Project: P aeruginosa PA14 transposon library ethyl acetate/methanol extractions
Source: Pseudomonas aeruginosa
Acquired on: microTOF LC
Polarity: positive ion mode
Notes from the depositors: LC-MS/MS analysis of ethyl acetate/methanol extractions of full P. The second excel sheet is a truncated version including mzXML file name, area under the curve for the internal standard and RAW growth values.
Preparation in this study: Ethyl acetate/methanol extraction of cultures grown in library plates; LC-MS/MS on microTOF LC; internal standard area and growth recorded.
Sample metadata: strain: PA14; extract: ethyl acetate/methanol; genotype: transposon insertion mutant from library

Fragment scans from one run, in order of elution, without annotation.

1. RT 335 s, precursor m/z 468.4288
368.350,100.0 311.293,96.2 328.320,31.9 369.355,24.6 412.380,16.5 102.093,9.7 271.121,8.9 87.079,8.6 85.069,8.4 319.165,7.3
312.302,7.0 370.366,7.0 395.382,7.0 289.138,6.8 267.189,6.5 313.294,6.5 329.323,5.4 190.997,5.1 246.117,5.1

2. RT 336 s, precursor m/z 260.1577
175.062,100.0 146.056,63.9 188.070,51.5 176.064,44.6 147.068,38.1 190.082,18.8 161.199,17.3 177.069,16.3 134.060,15.3 151.148,15.3
183.065,14.4 159.037,12.4 173.063,11.9 248.131,11.9 145.097,10.9 200.061,10.9 158.066,10.4

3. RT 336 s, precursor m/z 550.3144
211.130,100.0 407.275,94.4 357.183,39.5 85.027,24.7 305.133,24.7 263.120,22.8 263.042,20.8 245.032,19.7 187.063,18.3 391.156,17.2
153.126,15.6 409.170,14.4 191.015,14.2 323.152,11.7 313.136,10.6 329.126,10.6 171.132,10.3 185.085,10.0 221.031,10.0 339.170,10.0
201.014,9.7 203.093,9.7 97.063,9.4 161.139,9.2 294.156,9.2 169.049,8.9 197.151,8.9 301.116,8.9 400.201,8.9 193.117,8.3
307.175,8.3 410.171,8.3 425.295,8.3 177.010,8.1 179.042,8.1 237.081,8.1

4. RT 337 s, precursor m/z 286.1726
186.054,100.0 175.061,53.4 188.068,45.7 189.073,15.1 214.084,13.1 174.048,11.4 147.067,10.0 146.063,9.6 176.068,9.6 162.050,8.9
247.148,8.4 201.084,7.7 159.070,7.2 253.065,7.2 244.141,7.0 130.068,6.3 270.182,6.1 156.085,5.8 196.069,5.4 118.073,4.9
202.091,4.4 216.075,4.4

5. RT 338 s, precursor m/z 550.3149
407.270,100.0 161.005,55.9 305.134,49.6 357.185,49.6 286.187,43.3 346.167,35.4 237.151,29.9 303.156,29.9 107.033,26.0 203.020,23.6
211.127,23.6 117.990,22.8 129.052,22.8 171.140,22.8 391.161,22.8 199.169,22.0 143.001,21.3 263.031,21.3 329.138,21.3 209.123,20.5
123.119,19.7 235.093,19.7 306.104,19.7 535.334,19.7 299.107,18.9 317.130,18.9 401.222,18.9 134.999,18.1 227.090,16.5 247.128,16.5
135.117,15.7 163.139,15.7 253.095,15.7 313.125,15.7 288.196,13.4 379.170,13.4

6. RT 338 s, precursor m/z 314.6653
175.063,100.0 146.058,36.4 186.058,31.5 184.075,28.3 312.193,23.9 189.072,21.7 174.046,17.9 147.062,17.4 244.131,17.4 152.019,16.3
185.080,15.8 281.109,15.8 98.975,15.2 168.036,14.7 153.034,14.1 312.358,14.1 176.069,13.6 245.102,13.6 296.344,13.6 193.055,13.1
288.120,13.1 212.065,11.4 221.088,11.4 181.010,10.9 207.100,10.9 227.071,10.9 263.110,9.2 185.967,8.2

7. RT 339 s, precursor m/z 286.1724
186.053,100.0 175.063,91.0 188.069,33.3 146.059,18.0 176.074,14.1 187.058,11.4 147.064,11.0 200.081,11.0 202.083,10.1 119.072,5.8
168.077,5.6 159.062,5.4 171.015,5.4 189.076,5.4 151.046,5.2 163.050,5.2 216.101,5.0 120.041,4.9 170.058,4.9 245.118,4.9
270.177,4.9 174.054,4.5 214.125,4.5 144.078,4.3 247.108,4.3 198.101,4.1 201.072,4.1

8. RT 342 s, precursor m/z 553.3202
211.130,100.0 357.194,56.8 409.288,51.3 407.274,30.6 187.053,24.7 283.261,19.2 385.224,17.3 442.488,13.3 250.113,12.5 410.301,12.5
169.042,12.2 402.435,11.4 244.131,11.1 411.209,11.1 425.189,11.1 147.085,10.7 424.209,10.7 313.095,10.3 212.139,10.0 261.170,10.0
383.205,10.0 504.295,10.0 220.813,9.6 327.256,9.6 331.142,9.6 338.970,9.6 229.151,9.2 318.119,9.2 343.256,9.2 409.173,9.2
241.201,8.9 263.048,8.9 292.170,8.9 306.773,8.9 323.129,8.9 410.183,8.9

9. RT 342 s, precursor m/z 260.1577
175.058,100.0 147.075,25.2 188.075,22.4 227.109,22.0 162.058,16.3 148.068,14.2 159.029,11.8 176.061,11.8 186.061,11.8 203.090,11.8
187.053,11.0 139.005,10.2 144.921,10.2 171.023,9.8 244.190,9.8 144.039,9.4 185.054,9.4 235.064,9.4 245.113,8.5 258.160,8.1
189.038,7.7

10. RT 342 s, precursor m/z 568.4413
368.352,100.0 311.296,28.8 369.340,17.4 394.356,12.8 337.095,10.7 123.117,8.7 268.274,8.0 211.143,7.7 128.105,7.3 361.695,7.3
158.997,7.0 354.122,7.0 257.106,6.8 393.395,6.5 498.301,6.3 565.341,6.3 370.362,6.1 274.089,5.8 328.329,5.6 449.204,5.6
177.103,5.3 241.142,5.3 312.302,5.1 286.197,4.8 288.185,4.8 443.253,4.6 476.296,4.6

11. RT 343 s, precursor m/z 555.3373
409.287,100.0 211.131,94.3 357.185,87.9 385.210,69.9 553.331,54.6 407.277,30.8 410.295,22.0 358.188,20.2 305.119,14.9 212.129,13.8
386.209,13.5 419.203,12.8 408.292,12.1 311.109,11.7 536.440,11.7 183.168,11.4 273.140,11.0 291.157,11.0 341.321,11.0 455.861,11.0
214.139,9.9 411.190,9.9 239.166,9.6 359.190,9.2 190.038,8.9 253.115,8.9 268.171,8.9 395.217,8.9 537.345,8.9 85.027,8.5
411.293,8.5 425.281,8.5 271.184,8.2 283.248,8.2 415.180,8.2 412.199,7.8

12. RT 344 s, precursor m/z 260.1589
175.062,100.0 147.064,28.1 258.155,28.1 188.070,21.6 146.063,18.9 171.023,17.8 186.055,17.8 221.092,17.3 160.035,16.2 167.070,15.7
211.054,15.7 158.066,14.1 186.209,13.5 187.106,13.5 189.069,13.5 244.180,13.5 185.041,13.0 245.187,13.0 125.143,12.4 253.958,12.4
111.080,11.9 207.054,11.9 227.099,11.9 236.816,10.3 245.105,9.7

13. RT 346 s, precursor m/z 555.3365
409.293,100.0 357.187,86.1 211.128,69.5 410.287,49.1 553.332,35.3 239.158,27.8 185.012,15.9 385.217,13.9 229.150,12.2 324.230,12.2
407.276,12.2 358.182,10.8 246.136,10.5 305.123,10.5 188.083,10.2 451.368,9.8 177.001,9.5 314.039,9.5 437.207,9.5 386.214,8.8
392.321,8.8 481.316,8.8 169.037,8.5 172.042,8.5 212.137,8.5 270.133,8.5 340.309,8.5 98.975,8.1 389.938,8.1 429.234,8.1
537.341,8.1 221.021,7.8 309.122,7.8 317.107,7.8 397.247,7.8 360.181,7.5

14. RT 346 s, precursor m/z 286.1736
186.054,100.0 175.065,33.0 188.072,28.6 202.081,15.8 189.070,14.2 176.063,14.0 146.061,11.9 147.056,11.0 201.076,9.8 187.058,9.4
159.045,7.8 184.066,7.3 130.075,7.1 205.927,6.9 183.068,6.6 256.157,6.4 158.058,6.2 196.203,5.9 211.091,5.9 284.334,5.9
198.091,5.5 200.070,5.0 284.172,5.0 140.051,4.8 174.992,4.3 203.101,4.3 212.101,4.3

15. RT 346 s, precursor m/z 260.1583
175.063,100.0 203.101,22.1 146.061,20.4 110.993,19.2 133.054,18.6 170.057,18.6 186.058,17.4 245.097,16.9 189.050,15.7 159.077,14.0
245.183,11.6 147.055,9.9

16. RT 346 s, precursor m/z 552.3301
409.290,100.0 357.191,50.7 407.279,18.1 171.137,14.8 408.274,14.5 273.135,12.8 386.209,12.8 221.031,12.2 207.013,11.6 294.954,11.6
305.123,11.6 367.159,11.6 239.154,11.3 410.260,11.0 169.045,10.4 225.077,10.1 409.173,10.1 111.117,9.8 251.091,9.8 352.170,9.8
158.989,9.5 181.176,9.5 263.082,9.5 535.318,9.5 203.101,8.9 466.236,8.9 191.014,8.3 277.306,8.3 299.118,8.3 451.286,8.3
211.134,8.0 383.247,8.0 435.184,8.0 261.108,7.4 291.146,7.4 373.168,7.4

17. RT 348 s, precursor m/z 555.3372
409.292,100.0 211.130,45.2 357.186,44.3 385.222,24.7 410.295,13.3 358.184,10.7 239.164,10.3 187.059,7.3 185.010,7.0 176.993,6.8
386.209,6.5 85.027,5.6 263.038,5.6 169.042,5.0 245.028,5.0 273.147,5.0 212.127,4.9 149.016,4.8 255.121,4.7 445.268,4.3
300.177,4.1 407.274,4.1

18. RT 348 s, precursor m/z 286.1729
186.055,100.0 175.061,66.5 202.084,22.7 146.060,21.5 187.058,16.6 200.073,15.7 158.058,12.2 214.098,12.0 147.067,11.6 188.066,10.0
172.073,9.5 159.065,6.8 128.047,6.6 226.121,6.4 284.313,6.4 216.112,5.9 229.102,5.7 145.059,5.4 189.073,5.0 174.050,4.8
236.101,4.8 245.028,4.8 176.078,4.5 161.053,4.3

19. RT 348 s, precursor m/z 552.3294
409.289,100.0 211.126,74.1 357.185,72.4 239.161,51.0 385.214,39.5 153.129,30.8 185.019,28.3 461.285,28.3 349.166,23.8 305.119,21.7
245.038,19.2 273.142,19.2 401.257,17.8 171.140,17.1 386.230,17.1 227.090,16.1 522.492,15.4 316.710,15.0 135.117,13.6 85.025,13.3
443.268,13.3 130.060,12.9 296.160,12.6 297.753,12.6 235.132,12.2 287.113,12.2 337.173,12.2 304.678,11.9 154.129,10.8 149.008,10.5
169.042,10.5 203.011,10.5 229.140,10.5 181.147,10.1 191.023,10.1 293.195,10.1

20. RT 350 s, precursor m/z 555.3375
211.127,100.0 357.185,86.2 409.293,79.6 385.222,30.8 187.054,29.0 239.163,23.9 410.295,19.1 358.198,13.3 443.273,12.2 169.046,10.8
305.123,9.8 273.133,9.6 221.107,8.8 203.028,8.7 98.975,7.5 221.038,7.5 245.032,7.4 263.051,7.1 444.276,7.0 185.013,6.6
386.232,6.1 291.146,5.7 212.135,5.3 387.212,5.3 312.200,5.1 313.131,5.1 188.061,4.9 331.146,4.9 311.161,4.8 359.189,4.7
291.331,4.6 373.131,4.6 425.262,4.6 129.059,4.3 352.182,4.3 71.052,4.2

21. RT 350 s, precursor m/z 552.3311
409.294,100.0 211.127,90.7 357.187,79.6 385.224,34.3 221.031,29.6 273.138,28.9 181.163,27.1 305.126,27.1 409.173,23.2 153.127,21.4
231.132,20.4 443.265,18.9 263.073,17.1 291.151,17.1 329.123,16.1 85.030,15.4 287.117,15.0 461.287,14.6 239.155,14.3 304.177,13.6
346.155,12.9 410.293,12.5 129.059,12.1 177.010,12.1 201.039,12.1 245.041,11.4 149.008,11.1 208.165,11.1 75.042,10.7 189.011,10.7
195.017,10.7 333.162,10.7 111.047,10.4 154.124,10.4 182.160,10.4 158.997,10.0

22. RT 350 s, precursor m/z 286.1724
188.065,100.0 186.053,87.2 175.063,74.9 174.054,16.1 147.064,15.2 159.064,13.7 176.067,11.4 201.079,11.4 185.062,7.3 202.100,7.3
158.084,6.6 106.060,6.4 160.050,6.4 184.067,6.4 130.060,6.2 270.183,5.7 162.058,5.2 146.047,4.7 142.019,4.5 189.029,4.5
200.065,4.5

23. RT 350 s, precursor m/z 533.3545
153.127,100.0 181.156,96.7 163.148,94.9 199.166,58.5 171.137,46.8 135.116,39.3 154.129,16.6 182.163,16.2 164.150,15.8 107.085,14.5
125.095,14.5 95.082,13.6 83.086,10.9 97.062,9.6 81.072,8.0 111.085,7.3 97.107,7.2 109.101,6.2 200.172,6.2 386.936,5.7
172.139,5.4 531.388,4.6 149.063,4.4 71.087,4.2 121.103,4.1

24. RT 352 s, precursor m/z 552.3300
211.131,100.0 409.289,97.3 357.188,39.5 385.212,36.4 461.275,27.9 245.031,21.7 270.188,20.9 409.186,18.6 239.152,18.2 273.133,17.1
263.100,16.7 135.112,15.9 307.678,15.5 281.130,14.0 111.047,13.6 227.099,12.8 195.017,12.4 359.175,12.4 423.220,12.0 129.045,11.6
153.121,11.6 297.132,11.6 401.017,11.6 163.139,11.2 169.029,11.2 157.114,10.9 185.010,10.9 279.295,10.9 451.219,10.9 191.015,10.5
340.326,10.5 351.106,10.5 147.062,10.1 190.161,10.1 304.177,10.1 328.121,10.1

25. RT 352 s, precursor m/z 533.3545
181.157,100.0 153.123,49.7 163.147,47.3 171.136,45.2 199.167,36.5 107.086,14.1 135.117,13.1 154.128,10.8 83.082,9.6 182.159,9.6
531.369,7.6 111.080,7.3 95.088,7.0 275.113,6.6 85.026,6.5 295.163,6.3 350.163,6.3 246.027,5.8 164.154,5.3 529.480,5.0
115.113,4.8 227.099,4.8 172.075,4.5 125.100,4.2 385.195,4.2

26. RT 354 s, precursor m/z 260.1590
175.059,100.0 188.070,50.4 244.160,42.3 186.051,37.4 230.154,27.6 147.061,26.8 161.061,26.8 198.090,26.8 146.062,26.0 174.075,22.0
246.177,20.3 147.000,19.5 176.061,19.5 185.201,18.7 194.093,17.9 258.037,17.1 258.144,16.3 245.177,15.4

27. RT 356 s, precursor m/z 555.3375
409.291,100.0 211.127,68.6 239.159,65.5 357.186,51.1 410.293,45.7 385.210,44.8 187.053,19.3 169.045,17.9 197.132,15.7 358.203,14.8
340.333,14.3 379.337,13.9 137.132,13.5 267.033,13.5 244.121,13.0 212.139,12.6 203.020,12.1 360.193,12.1 240.158,11.7 176.993,11.2
229.140,11.2 281.130,11.2 131.000,10.8 259.113,10.8 287.168,10.8 252.902,10.3 196.078,9.9 221.031,9.9 231.122,9.9 312.110,9.9
273.150,9.4 263.042,9.0 387.211,9.0 411.293,9.0 553.338,9.0 245.078,8.5

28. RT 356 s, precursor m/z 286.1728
175.061,100.0 186.054,68.1 188.070,61.8 174.054,29.9 187.055,24.2 162.055,18.3 146.053,17.9 214.089,16.9 202.088,15.9 189.072,13.0
217.106,12.0 201.078,11.0 176.073,10.3 200.079,10.0 268.180,9.3 133.050,8.3 147.061,8.3 221.040,7.6 105.974,7.3

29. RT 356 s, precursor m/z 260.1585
175.064,100.0 147.069,49.4 258.150,25.9 172.075,21.3 186.066,19.0 159.061,16.7 236.944,16.7 93.067,14.4 244.172,13.8 176.070,12.6
162.054,12.1

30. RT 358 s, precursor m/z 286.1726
186.055,100.0 175.061,93.1 201.073,18.5 198.085,15.8 176.076,15.2 187.054,15.2 146.057,14.0 174.052,13.4 188.071,12.5 147.063,11.3
237.120,11.3 269.162,10.4 170.058,10.2 115.052,9.8 215.092,9.3 216.103,9.3 162.180,8.1 192.064,7.8 162.058,7.2 191.076,6.6
202.085,6.0 189.073,5.7 200.091,5.4

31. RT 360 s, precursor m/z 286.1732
175.062,100.0 186.055,77.9 188.069,55.1 201.077,33.5 189.080,28.5 146.056,27.0 187.056,20.2 200.078,18.6 203.101,15.2 174.050,13.7
147.070,13.3 133.050,11.0 244.130,10.3 119.023,9.9 171.065,9.9 202.090,9.9 158.058,9.5 226.226,8.7 192.055,8.4 173.080,8.0
250.243,7.6 160.076,7.2

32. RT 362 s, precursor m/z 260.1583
260.161,100.0 175.060,20.9 147.069,16.5 188.068,16.5 146.059,11.7 186.046,7.7 162.054,6.3 189.077,5.3 258.150,5.0 130.067,4.6
132.045,4.5 158.058,4.3 172.079,4.3 216.937,3.9 214.980,3.8 176.065,2.7

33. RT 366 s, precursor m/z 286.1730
186.054,100.0 175.064,66.8 146.060,36.4 147.069,25.1 187.055,23.3 189.075,19.6 183.073,15.2 188.067,14.7 176.072,14.1 202.082,10.2
230.115,10.2 201.072,9.2 105.038,8.4 156.080,7.6 200.223,6.8 270.192,6.8 160.076,6.5 198.059,6.5 132.045,6.3 214.108,6.0
189.213,5.2 241.072,5.2 174.096,5.0 215.095,4.7 200.082,4.2

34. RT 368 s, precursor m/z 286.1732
175.064,100.0 186.054,75.8 188.068,36.3 200.068,21.0 146.064,12.9 172.075,12.7 174.054,12.4 189.076,10.0 185.071,9.3 256.136,9.3
198.087,9.0 202.076,9.0 271.189,7.6 130.060,7.3 159.069,7.3 199.061,7.1 176.070,6.8 158.062,6.1 214.093,5.9 171.065,5.6
244.141,4.6 147.068,4.1

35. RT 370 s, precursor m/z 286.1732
186.055,100.0 175.062,93.9 188.070,44.9 202.090,16.9 174.056,12.8 162.058,9.2 159.065,8.9 147.065,8.7 183.068,8.0 176.068,7.5
223.120,7.0 173.080,6.8 213.086,6.3 228.128,5.8 227.099,5.6 187.053,5.1 189.081,5.1 196.078,5.1 200.070,5.1

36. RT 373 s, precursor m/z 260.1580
175.064,100.0 147.065,25.7 188.074,23.3 189.072,13.6 199.097,13.6 177.069,13.1 208.910,13.1 187.069,12.1 214.120,11.2 227.089,11.2
162.049,10.7 146.043,10.2 219.904,10.2 252.953,9.7 258.149,9.7

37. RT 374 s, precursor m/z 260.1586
260.161,100.0 175.060,67.0 176.061,11.9 147.068,9.3 258.154,9.1 186.055,8.9 202.074,7.9 161.037,7.0 185.045,7.0 146.051,6.8
174.062,6.8 104.047,6.5 116.045,6.5 188.061,6.3 157.058,5.8 228.147,5.6 257.147,5.4 137.962,5.1 172.067,5.1 148.068,4.4

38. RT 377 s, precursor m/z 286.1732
186.055,100.0 175.061,48.6 188.074,35.9 146.063,20.2 187.057,18.5 200.081,16.2 202.083,15.0 176.072,14.0 147.070,11.2 174.054,10.7
149.055,9.0 228.100,9.0 94.072,8.7 159.070,8.2 217.116,7.7 199.064,7.5 133.049,7.2 154.046,7.2 222.113,7.2 160.076,6.5
232.171,6.5 158.067,6.0 130.075,5.7 198.092,5.5 201.073,4.7

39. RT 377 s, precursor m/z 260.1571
175.062,100.0 188.068,35.0 147.068,34.4 174.051,22.5 130.046,18.1 144.990,18.1 146.061,18.1 159.074,18.1 161.048,17.5 204.103,16.3
176.070,13.1 187.063,13.1 135.014,12.5 186.064,10.6

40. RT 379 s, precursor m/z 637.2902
581.242,100.0 337.022,59.0 393.083,45.8 525.178,33.7 582.243,33.6 526.183,16.1 147.115,15.2 469.122,12.8 338.021,9.2 227.042,7.1
394.085,7.0 295.108,6.5 351.184,6.5 175.023,5.3 583.254,4.8 257.058,4.7 239.045,4.6 148.119,4.3 189.160,4.3 355.034,4.2
